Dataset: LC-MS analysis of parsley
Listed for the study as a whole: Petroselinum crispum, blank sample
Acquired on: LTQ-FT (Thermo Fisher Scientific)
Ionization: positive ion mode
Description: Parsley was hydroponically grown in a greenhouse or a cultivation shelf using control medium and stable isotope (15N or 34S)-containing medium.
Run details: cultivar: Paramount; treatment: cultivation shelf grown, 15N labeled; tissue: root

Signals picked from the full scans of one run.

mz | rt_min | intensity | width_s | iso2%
593.2900 | 84.50 | 4.9e4 | 16 | -
615.2721 | 84.53 | 3.4e4 | 19 | -
481.3054 | 84.65 | 4.5e4 | 24 | -
614.3008 | 84.65 | 2.7e4 | 16 | -
346.2505 | 84.68 | 3.2e4 | 21 | -
614.2885 | 84.74 | 2.9e4 | 16 | -
691.0723 | 84.74 | 2.5e4 | 14 | -
327.2713 | 84.96 | 3.7e4 | 51 | -
614.3227 | 84.96 | 2.8e4 | 6 | -
552.8912 | 84.96 | 2.6e4 | 6 | -
614.3003 | 85.05 | 3.5e4 | 13 | -
552.8713 | 85.05 | 3.2e4 | 19 | -
347.2385 | 85.10 | 4.9e4 | 8 | -
614.3151 | 85.15 | 4.4e4 | 11 | -
691.1049 | 85.15 | 4.0e4 | 18 | -
552.8828 | 85.15 | 3.9e4 | 22 | -
327.2713 | 85.21 | 3.0e4 | 24 | -
716.4158 | 85.21 | 3.0e4 | 16 | -
711.4392 | 85.21 | 3.0e4 | 24 | -
614.2923 | 85.23 | 5.3e4 | 10 | -
691.0765 | 85.23 | 4.8e4 | 10 | -
552.8638 | 85.23 | 4.7e4 | 6 | -
657.5169 | 85.23 | 4.2e4 | 41 | -
361.2266 | 85.23 | 3.0e4 | 11 | -
789.7969 | 85.23 | 2.6e4 | 10 | -
502.6056 | 85.23 | 2.5e4 | 13 | -
688.4599 | 85.26 | 1.2e5 | 19 | -
689.4334 | 85.26 | 7.1e4 | 19 | 10
345.2254 | 85.26 | 6.7e4 | 22 | 9
1052.6576 | 85.26 | 4.2e4 | 19 | -
880.5437 | 85.26 | 3.9e4 | 18 | -
345.2195 | 85.26 | 2.9e4 | 19 | -
614.2770 | 85.31 | 4.8e4 | 5 | -
691.0576 | 85.31 | 4.1e4 | 8 | -
552.8482 | 85.31 | 3.8e4 | 11 | -
502.5921 | 85.31 | 2.7e4 | 6 | -
614.3098 | 85.34 | 4.2e4 | 10 | -
691.0940 | 85.34 | 3.7e4 | 22 | -
361.2269 | 85.34 | 2.5e4 | 14 | -
614.3011 | 85.37 | 4.4e4 | 13 | -
691.0662 | 85.47 | 3.2e4 | 17 | -
451.2840 | 85.64 | 6.4e4 | 16 | -
552.8745 | 85.64 | 3.5e4 | 25 | -
691.0880 | 85.64 | 3.3e4 | 24 | -
614.3107 | 85.67 | 3.7e4 | 19 | -
743.5089 | 85.73 | 5.9e4 | 15 | 11
327.2712 | 85.73 | 2.6e4 | 22 | -
552.8896 | 85.76 | 3.5e4 | 10 | -
355.2841 | 85.79 | 9.9e4 | 21 | -
539.3188 | 85.79 | 9.0e4 | 27 | -
517.3368 | 85.81 | 1.0e5 | 19 | -
1050.6939 | 85.81 | 6.2e4 | 18 | 25
1055.6493 | 85.81 | 4.3e4 | 20 | 22
555.2929 | 85.81 | 4.2e4 | 25 | -
502.5982 | 85.84 | 2.7e4 | 13 | -
614.2836 | 85.86 | 4.4e4 | 8 | -
552.8539 | 85.86 | 3.2e4 | 11 | -
552.8579 | 85.89 | 3.7e4 | 11 | -
234.0476 | 85.89 | 3.7e4 | 8 | -
518.3398 | 85.89 | 3.7e4 | 23 | -
327.2711 | 85.89 | 3.1e4 | 14 | -
691.0752 | 85.92 | 4.2e4 | 11 | -
614.2954 | 85.94 | 5.6e4 | 14 | -
552.8676 | 85.94 | 4.4e4 | 15 | -
789.8025 | 85.94 | 2.7e4 | 17 | -
502.6080 | 85.94 | 2.6e4 | 18 | -
789.8243 | 85.97 | 2.7e4 | 15 | -
614.3088 | 85.99 | 5.7e4 | 21 | -
552.8818 | 85.99 | 4.7e4 | 19 | -
691.0974 | 85.99 | 4.7e4 | 15 | -
502.6194 | 85.99 | 2.9e4 | 16 | -
620.6815 | 86.02 | 3.7e4 | 16 | -
601.2064 | 86.02 | 3.7e4 | 21 | -
232.0366 | 86.07 | 2.9e4 | 20 | -
620.1798 | 86.09 | 4.7e4 | 15 | -
563.2273 | 86.09 | 3.6e4 | 16 | -
218.0209 | 86.09 | 2.7e4 | 20 | -
789.8145 | 86.09 | 2.6e4 | 10 | -
691.0874 | 86.12 | 2.8e4 | 12 | -
481.3052 | 86.16 | 6.1e4 | 38 | -
691.1114 | 86.24 | 3.3e4 | 34 | -
614.3232 | 86.27 | 3.2e4 | 31 | -
552.8924 | 86.27 | 2.6e4 | 27 | -
345.2320 | 86.58 | 4.3e4 | 31 | -
327.2712 | 86.65 | 3.8e4 | 39 | -
203.0330 | 86.65 | 2.9e4 | 7 | -
614.3423 | 86.76 | 5.0e4 | 6 | -
552.9126 | 86.76 | 4.3e4 | 16 | -
502.6443 | 86.76 | 2.7e4 | 6 | -
589.4149 | 86.79 | 4.0e4 | 18 | -
470.3414 | 86.81 | 3.1e4 | 7 | -
341.2504 | 86.81 | 2.5e4 | 41 | -
1044.4608 | 86.84 | 6.1e4 | 22 | -
545.3620 | 86.84 | 4.6e4 | 13 | -
921.4736 | 86.84 | 3.5e4 | 6 | -
546.3653 | 86.84 | 2.8e4 | 17 | -
712.5075 | 86.86 | 6.4e4 | 6 | -
607.4256 | 86.86 | 4.4e4 | 22 | -
560.6612 | 86.91 | 7.8e4 | 19 | -
691.4865 | 86.91 | 4.4e4 | 7 | -
509.3593 | 86.91 | 3.7e4 | 7 | -
398.2478 | 86.93 | 1.0e5 | 7 | -
272.0996 | 86.93 | 9.2e4 | 11 | -
497.3368 | 86.93 | 4.3e4 | 21 | -
585.2142 | 86.93 | 4.1e4 | 16 | -
695.7065 | 86.93 | 3.2e4 | 7 | -
568.3971 | 86.93 | 3.1e4 | 7 | -
604.4760 | 86.93 | 2.8e4 | 11 | -
285.2040 | 86.95 | 4.2e4 | 10 | -
220.6919 | 86.95 | 3.2e4 | 14 | -
574.3754 | 86.97 | 7.9e4 | 12 | -
1118.8733 | 86.97 | 5.0e4 | 29 | -
816.6400 | 86.97 | 4.5e4 | 35 | -
1125.9665 | 86.97 | 4.4e4 | 15 | -
448.2616 | 86.97 | 4.0e4 | 16 | -
399.2511 | 87.00 | 4.8e4 | 20 | -
600.3754 | 87.00 | 4.0e4 | 23 | -
368.5990 | 87.02 | 8.8e4 | 8 | -
425.3057 | 87.02 | 8.5e4 | 7 | -
731.5227 | 87.02 | 7.8e4 | 23 | -
571.3935 | 87.02 | 5.4e4 | 26 | -
642.4221 | 87.02 | 5.2e4 | 24 | -
559.0187 | 87.02 | 4.6e4 | 30 | -
503.3413 | 87.02 | 4.5e4 | 26 | -
564.1277 | 87.02 | 3.9e4 | 27 | -
994.6997 | 87.02 | 3.7e4 | 20 | -
544.3520 | 87.02 | 3.0e4 | 16 | -
785.5299 | 87.04 | 9.6e4 | 22 | -
517.3468 | 87.04 | 8.7e4 | 15 | -
809.5617 | 87.04 | 8.7e4 | 24 | -
1040.7988 | 87.04 | 8.4e4 | 27 | -
690.4969 | 87.04 | 8.1e4 | 23 | -
751.7701 | 87.04 | 7.9e4 | 23 | -
1454.0150 | 87.04 | 7.9e4 | 17 | 57
768.4808 | 87.04 | 5.3e4 | 19 | -
1252.8709 | 87.04 | 4.9e4 | 16 | -
714.5158 | 87.04 | 4.9e4 | 20 | -
556.3655 | 87.04 | 4.8e4 | 22 | -
900.5950 | 87.04 | 4.8e4 | 23 | -
615.4030 | 87.04 | 4.5e4 | 27 | -
749.4231 | 87.04 | 4.4e4 | 20 | -
482.2090 | 87.04 | 4.1e4 | 14 | -
763.5316 | 87.06 | 1.1e5 | 23 | -
895.6408 | 87.06 | 1.0e5 | 23 | -
846.0687 | 87.06 | 1.0e5 | 27 | -
471.2684 | 87.06 | 9.9e4 | 22 | -
394.9157 | 87.06 | 9.8e4 | 26 | -
1343.8851 | 87.06 | 9.4e4 | 23 | -
1155.8192 | 87.06 | 9.2e4 | 16 | -
1348.9153 | 87.06 | 9.2e4 | 26 | -
368.5888 | 87.06 | 9.1e4 | 15 | -
518.0912 | 87.06 | 8.8e4 | 24 | -
517.9671 | 87.06 | 8.6e4 | 26 | -
460.7402 | 87.06 | 8.4e4 | 19 | -
450.5049 | 87.06 | 8.3e4 | 24 | -
839.1676 | 87.06 | 8.2e4 | 27 | -
1353.9910 | 87.06 | 7.7e4 | 27 | -
699.5144 | 87.06 | 7.5e4 | 16 | -
591.3836 | 87.06 | 7.3e4 | 17 | -
833.5508 | 87.06 | 6.8e4 | 22 | -
960.9629 | 87.06 | 6.6e4 | 26 | -
483.7201 | 87.06 | 6.6e4 | 15 | -
448.5405 | 87.06 | 6.4e4 | 20 | -
1066.7174 | 87.06 | 6.2e4 | 11 | -
611.3895 | 87.06 | 6.2e4 | 22 | -
225.1635 | 87.06 | 6.1e4 | 17 | -
671.4608 | 87.06 | 5.9e4 | 17 | -
611.6063 | 87.06 | 5.9e4 | 24 | -
840.1465 | 87.06 | 5.7e4 | 26 | -
450.2232 | 87.06 | 5.4e4 | 24 | -
516.2346 | 87.06 | 5.3e4 | 27 | -
676.5960 | 87.06 | 5.0e4 | 11 | -
1101.7358 | 87.06 | 4.9e4 | 16 | -
521.4676 | 87.06 | 4.9e4 | 24 | -
559.8881 | 87.06 | 4.9e4 | 26 | -
837.2162 | 87.06 | 4.9e4 | 30 | -
516.7282 | 87.06 | 4.8e4 | 29 | -
565.6043 | 87.06 | 4.7e4 | 31 | -
517.2231 | 87.06 | 4.6e4 | 26 | -
769.4825 | 87.06 | 4.2e4 | 27 | -
616.8452 | 87.06 | 4.2e4 | 5 | -
359.7255 | 87.06 | 4.1e4 | 13 | -
327.4536 | 87.06 | 3.6e4 | 18 | -
527.0752 | 87.06 | 3.4e4 | 12 | -
827.5724 | 87.06 | 3.4e4 | 13 | -
1057.7111 | 87.06 | 3.0e4 | 8 | -
599.3720 | 87.09 | 1.1e5 | 22 | -
1105.7427 | 87.09 | 1.1e5 | 16 | -
481.1351 | 87.09 | 9.6e4 | 27 | -
368.5946 | 87.09 | 8.9e4 | 13 | -
520.3372 | 87.09 | 8.8e4 | 24 | -
518.8377 | 87.09 | 8.7e4 | 24 | -
629.3992 | 87.09 | 8.6e4 | 22 | -
746.4957 | 87.09 | 8.2e4 | 19 | -
266.1902 | 87.09 | 8.2e4 | 11 | -
482.1013 | 87.09 | 7.7e4 | 30 | -
841.1276 | 87.09 | 7.2e4 | 26 | -
963.5335 | 87.09 | 6.9e4 | 27 | -
1102.7373 | 87.09 | 6.4e4 | 16 | -
518.7131 | 87.09 | 6.2e4 | 23 | -
670.7152 | 87.09 | 5.6e4 | 23 | -
1065.7130 | 87.09 | 5.5e4 | 15 | -
480.7069 | 87.09 | 5.5e4 | 24 | -
522.2236 | 87.09 | 5.0e4 | 29 | -
515.8646 | 87.09 | 4.9e4 | 24 | -
372.2323 | 87.09 | 4.6e4 | 19 | -
449.3203 | 87.09 | 4.2e4 | 22 | -
728.5377 | 87.09 | 3.8e4 | 23 | -
842.5235 | 87.09 | 3.8e4 | 11 | -
1081.8242 | 87.09 | 3.8e4 | 12 | -
449.3806 | 87.09 | 3.8e4 | 20 | -
269.8001 | 87.09 | 3.6e4 | 11 | -
163.7268 | 87.09 | 3.4e4 | 13 | -
857.6266 | 87.09 | 3.3e4 | 18 | -
617.3829 | 87.09 | 3.2e4 | 19 | -
327.4492 | 87.09 | 3.1e4 | 26 | -
481.7789 | 87.11 | 1.2e5 | 26 | -
613.6913 | 87.11 | 1.1e5 | 27 | -
520.4626 | 87.11 | 1.1e5 | 24 | -
847.0636 | 87.11 | 1.1e5 | 24 | -
1105.7079 | 87.11 | 1.0e5 | 11 | -
519.9615 | 87.11 | 1.0e5 | 27 | -
921.4389 | 87.11 | 9.6e4 | 26 | -
615.7902 | 87.11 | 9.4e4 | 24 | -
560.7600 | 87.11 | 9.4e4 | 27 | -
519.5865 | 87.11 | 9.3e4 | 27 | -
483.0715 | 87.11 | 9.3e4 | 26 | -
987.6367 | 87.11 | 8.9e4 | 23 | -
460.7312 | 87.11 | 8.3e4 | 26 | -
674.4836 | 87.11 | 8.0e4 | 20 | -
518.3398 | 87.11 | 7.4e4 | 26 | -
1129.4015 | 87.11 | 7.2e4 | 23 | -
750.9862 | 87.11 | 7.0e4 | 23 | -
797.5312 | 87.11 | 6.9e4 | 17 | -
561.6346 | 87.11 | 6.2e4 | 26 | -
450.7869 | 87.11 | 6.0e4 | 23 | -
339.2107 | 87.11 | 5.9e4 | 16 | -
559.4531 | 87.11 | 5.7e4 | 18 | -
539.5986 | 87.11 | 5.0e4 | 13 | -
562.5119 | 87.11 | 5.0e4 | 26 | -
611.9534 | 87.11 | 4.9e4 | 29 | -
845.0750 | 87.11 | 4.9e4 | 30 | -
842.1111 | 87.11 | 4.8e4 | 19 | -
445.2526 | 87.11 | 4.6e4 | 20 | -
204.0365 | 87.11 | 4.4e4 | 33 | -
1326.8985 | 87.11 | 4.4e4 | 9 | -
1270.8797 | 87.11 | 3.8e4 | 11 | -
958.4061 | 87.11 | 3.7e4 | 23 | -
480.8136 | 87.11 | 3.6e4 | 17 | -
562.3656 | 87.11 | 3.6e4 | 13 | -
1092.8430 | 87.11 | 3.5e4 | 22 | -
1011.6561 | 87.11 | 3.1e4 | 17 | -
1047.7310 | 87.11 | 3.0e4 | 9 | -
1080.8220 | 87.11 | 2.8e4 | 32 | -
658.4261 | 87.13 | 1.1e5 | 22 | -
709.4730 | 87.13 | 1.1e5 | 22 | -
520.3788 | 87.13 | 1.1e5 | 16 | -
614.3998 | 87.13 | 1.1e5 | 22 | -
516.9755 | 87.13 | 1.1e5 | 26 | -
480.4930 | 87.13 | 9.3e4 | 26 | -
614.2897 | 87.13 | 9.0e4 | 18 | -
622.4045 | 87.13 | 9.0e4 | 20 | -
966.1194 | 87.13 | 8.5e4 | 26 | -
713.4363 | 87.13 | 7.5e4 | 23 | -
1005.6932 | 87.13 | 6.4e4 | 13 | -
671.9664 | 87.13 | 6.3e4 | 26 | -
805.5604 | 87.13 | 6.2e4 | 24 | -
517.4708 | 87.13 | 6.2e4 | 26 | -
957.1309 | 87.13 | 6.1e4 | 24 | -
325.2274 | 87.13 | 5.7e4 | 20 | -
387.2319 | 87.13 | 5.7e4 | 29 | -
425.2851 | 87.13 | 5.5e4 | 12 | -
225.1638 | 87.13 | 5.0e4 | 17 | -
834.5550 | 87.13 | 4.8e4 | 23 | -
521.0903 | 87.13 | 4.4e4 | 13 | -
747.8670 | 87.13 | 4.1e4 | 23 | -
411.3048 | 87.13 | 4.0e4 | 29 | -
681.4417 | 87.13 | 3.9e4 | 17 | -
838.6542 | 87.13 | 3.9e4 | 17 | -
655.4790 | 87.13 | 3.8e4 | 29 | -
1041.7995 | 87.13 | 3.6e4 | 19 | -
700.5174 | 87.13 | 3.6e4 | 16 | -
841.4558 | 87.13 | 2.9e4 | 11 | -
394.9210 | 87.15 | 1.1e5 | 24 | -
612.6473 | 87.15 | 1.1e5 | 29 | -
574.3768 | 87.15 | 9.7e4 | 15 | -
691.4883 | 87.15 | 9.5e4 | 20 | -
425.2997 | 87.15 | 9.2e4 | 16 | -
809.5632 | 87.15 | 9.1e4 | 11 | -
883.5867 | 87.15 | 8.8e4 | 22 | -
285.2042 | 87.15 | 8.3e4 | 9 | -
1214.8541 | 87.15 | 8.0e4 | 17 | -
610.5697 | 87.15 | 6.3e4 | 27 | -
694.4986 | 87.15 | 5.8e4 | 23 | -
727.5331 | 87.15 | 5.7e4 | 22 | -
369.2214 | 87.15 | 5.6e4 | 23 | -
1281.9623 | 87.15 | 5.0e4 | 15 | -
856.5687 | 87.15 | 4.8e4 | 23 | -
1057.8059 | 87.15 | 4.8e4 | 26 | -
682.5070 | 87.15 | 4.6e4 | 12 | -
519.3366 | 87.15 | 4.6e4 | 23 | -
687.4200 | 87.15 | 4.4e4 | 20 | -
539.5817 | 87.15 | 4.4e4 | 15 | -
539.6088 | 87.15 | 4.3e4 | 20 | -
359.2369 | 87.15 | 4.2e4 | 18 | -
864.5716 | 87.15 | 4.1e4 | 7 | -
1264.8932 | 87.15 | 4.0e4 | 12 | -
791.5526 | 87.15 | 3.5e4 | 20 | -
993.6983 | 87.17 | 1.1e5 | 20 | -
555.3625 | 87.17 | 8.8e4 | 16 | -
771.5456 | 87.17 | 8.7e4 | 22 | -
358.2247 | 87.17 | 8.2e4 | 23 | -
368.5914 | 87.17 | 6.6e4 | 23 | -
266.1903 | 87.17 | 6.2e4 | 19 | -
555.4599 | 87.17 | 5.0e4 | 11 | -
709.4509 | 87.17 | 4.8e4 | 20 | -
832.6645 | 87.17 | 4.5e4 | 26 | -
452.3315 | 87.17 | 4.3e4 | 29 | -
469.3374 | 87.17 | 4.2e4 | 26 | -
1351.4496 | 87.17 | 4.1e4 | 27 | -
767.5188 | 87.17 | 4.0e4 | 20 | -
583.3925 | 87.17 | 3.5e4 | 12 | -
481.5640 | 87.17 | 3.3e4 | 7 | -
861.5734 | 87.20 | 7.3e4 | 20 | -
425.2944 | 87.20 | 6.9e4 | 12 | -
479.8528 | 87.20 | 6.1e4 | 29 | -
681.5041 | 87.20 | 5.7e4 | 19 | -
1253.8748 | 87.20 | 4.9e4 | 9 | -
844.5660 | 87.20 | 4.6e4 | 17 | -
604.4763 | 87.20 | 4.5e4 | 7 | -
745.4663 | 87.20 | 4.1e4 | 29 | -
770.5128 | 87.20 | 3.0e4 | 22 | -
752.5569 | 87.20 | 2.8e4 | 11 | -
672.4655 | 87.20 | 2.7e4 | 10 | -
1039.7954 | 87.22 | 1.1e5 | 27 | -
502.6186 | 87.22 | 1.1e5 | 12 | -
815.6380 | 87.22 | 8.0e4 | 18 | -
502.6268 | 87.22 | 7.7e4 | 5 | -
789.8006 | 87.22 | 6.2e4 | 10 | -
394.9227 | 87.22 | 6.1e4 | 8 | -
752.5329 | 87.22 | 5.2e4 | 10 | -
425.3045 | 87.22 | 3.7e4 | 11 | -
368.5977 | 87.22 | 3.5e4 | 11 | -
989.6415 | 87.22 | 3.3e4 | 12 | -
375.2295 | 87.24 | 7.5e4 | 10 | -
528.3752 | 87.24 | 6.8e4 | 24 | -
789.8521 | 87.24 | 5.9e4 | 10 | -
841.5202 | 87.24 | 3.8e4 | 23 | -
460.7331 | 87.26 | 5.8e4 | 7 | -
325.2273 | 87.26 | 5.0e4 | 14 | -
299.2005 | 87.26 | 2.6e4 | 10 | -
502.6116 | 87.29 | 7.9e4 | 7 | -
327.2713 | 87.29 | 4.6e4 | 47 | -
614.3106 | 87.31 | 6.7e4 | 11 | -
552.8808 | 87.31 | 6.1e4 | 11 | -
731.5231 | 87.31 | 3.4e4 | 6 | -
552.8960 | 87.33 | 7.8e4 | 7 | -
259.1693 | 87.33 | 4.4e4 | 13 | -
596.4853 | 87.33 | 2.5e4 | 7 | -
417.1673 | 87.36 | 7.3e4 | 17 | -
1105.7449 | 87.36 | 3.6e4 | 6 | -
397.2352 | 87.36 | 3.1e4 | 15 | -
675.3892 | 87.36 | 2.9e4 | 17 | -
424.2694 | 87.38 | 4.9e4 | 14 | -
468.2591 | 87.41 | 5.6e4 | 21 | -
851.4198 | 87.41 | 2.9e4 | 10 | -
1105.6969 | 87.41 | 2.8e4 | 11 | -
657.3779 | 87.41 | 2.8e4 | 16 | -
473.2145 | 87.44 | 9.8e4 | 23 | -
691.0891 | 87.44 | 5.4e4 | 12 | -
611.2278 | 87.44 | 3.4e4 | 12 | -
789.8131 | 87.44 | 3.2e4 | 12 | -
919.4851 | 87.44 | 2.9e4 | 16 | -
923.4409 | 87.47 | 6.7e4 | 19 | -
1382.0990 | 87.47 | 3.3e4 | 29 | -
373.2009 | 87.47 | 2.6e4 | 19 | -
918.4849 | 87.50 | 4.2e4 | 15 | 16
415.2113 | 87.53 | 3.3e4 | 19 | -
489.1886 | 87.55 | 3.9e4 | 19 | -
614.2672 | 87.64 | 3.2e4 | 12 | -
691.0499 | 87.64 | 3.0e4 | 11 | -
552.8431 | 87.64 | 2.5e4 | 11 | -
614.2910 | 87.76 | 3.6e4 | 19 | -
552.8656 | 87.76 | 2.9e4 | 23 | -
691.0770 | 87.79 | 3.3e4 | 14 | -
998.4545 | 87.85 | 4.1e4 | 19 | 26
614.3160 | 87.88 | 4.5e4 | 8 | -
552.8866 | 87.88 | 3.8e4 | 10 | -
614.3073 | 87.91 | 4.4e4 | 13 | -
419.1993 | 87.91 | 2.9e4 | 22 | -
859.3883 | 87.93 | 6.6e4 | 27 | -
457.1623 | 87.93 | 5.7e4 | 38 | -
552.8764 | 87.93 | 3.8e4 | 24 | -
647.2796 | 87.96 | 4.0e4 | 22 | -
272.0764 | 87.96 | 3.0e4 | 13 | -
801.3849 | 87.99 | 6.0e4 | 15 | 12
643.3631 | 87.99 | 4.7e4 | 25 | -
437.2306 | 87.99 | 3.0e4 | 27 | -
473.2534 | 87.99 | 2.7e4 | 24 | -
655.2652 | 87.99 | 2.7e4 | 12 | -
